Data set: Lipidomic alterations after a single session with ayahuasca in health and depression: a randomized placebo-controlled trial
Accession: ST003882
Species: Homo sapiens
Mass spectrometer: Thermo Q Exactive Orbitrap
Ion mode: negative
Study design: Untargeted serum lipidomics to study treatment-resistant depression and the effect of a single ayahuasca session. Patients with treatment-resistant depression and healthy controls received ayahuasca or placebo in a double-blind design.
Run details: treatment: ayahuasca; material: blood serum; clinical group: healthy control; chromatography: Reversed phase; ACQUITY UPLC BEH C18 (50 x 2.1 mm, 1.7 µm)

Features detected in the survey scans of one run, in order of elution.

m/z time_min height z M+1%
625.237 8.13 9.7e4 - -
118.041 8.13 8.5e4 - -
224.023 8.13 8.0e4 - -
252.979 8.14 1.5e5 - -
168.020 8.14 1.4e5 - -
257.103 8.14 1.2e5 - -
440.251 8.14 1.0e5 - -
461.240 8.14 9.2e4 - -
405.213 8.14 8.6e4 - -
473.282 8.15 1.3e5 - -
790.617 8.15 1.2e5 - -
178.095 8.15 1.2e5 - -
298.247 8.15 1.2e5 - -
561.452 8.15 1.1e5 - -
378.059 8.15 1.0e5 - -
407.187 8.15 9.3e4 - -
131.071 8.15 9.1e4 - -
690.338 8.16 1.9e5 - -
259.119 8.16 1.2e5 - -
285.207 8.16 1.1e5 - -
227.129 8.16 1.1e5 - -
843.595 8.18 4.6e5 - -
337.311 8.18 1.5e5 - -
137.027 8.19 4.1e5 - -
271.228 8.19 1.4e5 - -
341.196 8.19 1.2e5 - -
215.165 8.19 1.1e5 - -
471.262 8.19 8.4e4 - -
283.192 8.20 1.7e5 - -
257.140 8.20 1.6e5 - -
126.905 8.20 1.5e5 - -
438.278 8.20 1.4e5 - -
415.233 8.20 1.2e5 - -
287.114 8.20 1.1e5 - -
178.124 8.20 8.7e4 - -
306.027 8.20 7.6e4 - -
267.233 8.21 1.8e5 - -
641.261 8.21 1.6e5 - -
569.223 8.21 1.4e5 - -
229.144 8.21 1.2e5 - -
155.108 8.21 1.0e5 - -
287.045 8.21 9.4e4 - -
417.340 8.22 2.2e5 - -
479.287 8.22 1.4e5 - -
418.914 8.22 1.0e5 - -
253.217 8.24 2.1e5 - -
300.081 8.24 1.5e5 - -
140.972 8.24 1.4e5 - -
466.434 8.24 1.4e5 - -
857.519 8.24 1.4e5 - -
393.267 8.24 1.3e5 - -
431.228 8.24 1.2e5 - -
301.130 8.24 1.1e5 - -
149.061 8.24 8.9e4 - -
186.114 8.25 1.4e5 - -
731.478 8.25 1.4e5 - -
485.214 8.25 1.3e5 - -
301.078 8.25 1.2e5 - -
229.108 8.25 1.2e5 - -
403.197 8.25 1.2e5 - -
389.182 8.25 1.1e5 - -
520.241 8.26 4.8e5 - -
141.011 8.26 2.9e5 - -
465.033 8.26 2.7e5 - -
202.029 8.26 2.0e5 - -
228.045 8.26 1.9e5 - -
548.314 8.26 1.9e5 - -
412.896 8.26 1.8e5 - -
357.192 8.26 1.6e5 - -
280.236 8.26 1.5e5 - -
300.263 8.26 1.5e5 - -
209.004 8.26 1.1e5 - -
407.265 8.27 2.9e5 - -
228.205 8.27 2.4e5 - -
532.287 8.27 1.8e5 - -
586.335 8.27 1.7e5 - -
343.176 8.27 1.3e5 - -
495.318 8.27 1.2e5 - -
466.578 8.27 1.2e5 - -
291.008 8.27 1.1e5 - -
479.447 8.27 1.0e5 - -
390.295 8.29 1.2e5 - -
242.221 8.30 3.0e5 - -
203.029 8.30 1.4e5 - -
599.216 8.30 1.4e5 - -
396.983 8.30 1.4e5 - -
227.129 8.30 1.1e5 - -
433.209 8.30 9.9e4 - -
403.233 8.30 9.6e4 - -
465.431 8.31 4.5e5 - -
434.933 8.31 1.5e5 - -
868.607 8.31 1.3e5 - -
217.013 8.32 2.7e5 - -
408.287 8.32 1.3e5 - -
449.099 8.32 1.3e5 - -
271.191 8.32 1.2e5 - -
141.011 8.34 3.5e5 - -
465.041 8.34 3.2e5 1 36
264.946 8.34 1.3e5 - -
399.238 8.34 8.7e4 - -
